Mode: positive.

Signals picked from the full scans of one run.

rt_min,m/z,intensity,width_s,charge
17.78,465.414,2.2e2,26,-
17.78,517.443,2.2e2,8,-
17.78,545.475,2.1e2,39,-
17.78,421.353,2.1e2,19,-
17.78,489.409,2.1e2,2,-
17.78,557.474,1.9e2,6,-
17.78,409.354,1.9e2,18,-
17.78,537.513,2.6e2,34,-
17.78,533.473,2.5e2,3,-
17.78,521.480,2.5e2,12,-
17.78,491.429,2.3e2,78,-
17.78,477.415,2.3e2,78,-
17.78,599.518,2.2e2,11,-
17.78,463.400,2.1e2,20,-
17.78,543.459,1.9e2,4,-
17.79,579.563,2.3e2,2,-
17.80,486.824,8.4e2,3,1
17.80,527.851,5.5e2,3,1
17.81,490.817,1.5e3,2,1
17.81,494.812,1.1e3,2,-
17.81,453.789,1.0e3,2,-
17.81,576.693,6.1e2,2,-
17.81,449.793,6.0e2,2,-
17.81,334.881,5.6e2,3,-
17.81,467.801,5.3e2,2,-
17.81,451.796,2.8e2,2,-
17.82,336.880,7.5e2,2,-
17.82,102.511,6.3e2,2,-
17.82,184.991,5.0e2,3,-
17.82,103.510,4.0e2,2,-
17.82,192.983,3.9e2,2,-
17.82,194.983,3.1e2,2,-
17.82,143.966,3.0e2,2,-
17.82,104.511,2.8e2,2,-
17.82,171.992,2.3e2,2,-
17.82,312.891,2.3e2,2,-
17.83,111.021,6.8e2,4,-
17.83,151.955,6.3e2,3,-
17.83,141.926,6.0e2,3,-
17.83,112.020,4.4e2,3,-
17.83,143.926,3.8e2,3,-
17.83,144.987,3.3e2,3,-
17.83,338.880,3.1e2,3,-
17.84,158.964,7.8e2,17,-
17.84,174.961,4.8e2,3,-
17.84,131.934,4.4e2,3,-
17.84,180.959,2.2e2,3,-
17.87,149.958,3.4e2,11,-
17.89,182.987,7.1e2,14,-
17.89,110.020,5.2e2,14,-
17.89,128.956,2.9e2,17,-
17.91,295.887,2.2e2,9,-
17.92,258.890,4.1e2,15,-
17.93,130.971,3.9e2,20,-
17.94,141.958,9.9e2,36,-
17.94,154.993,5.0e2,16,1
17.94,111.980,2.1e2,12,-
17.98,287.892,5.3e2,12,1
18.00,246.868,3.2e2,16,-
18.01,113.963,8.6e2,29,-
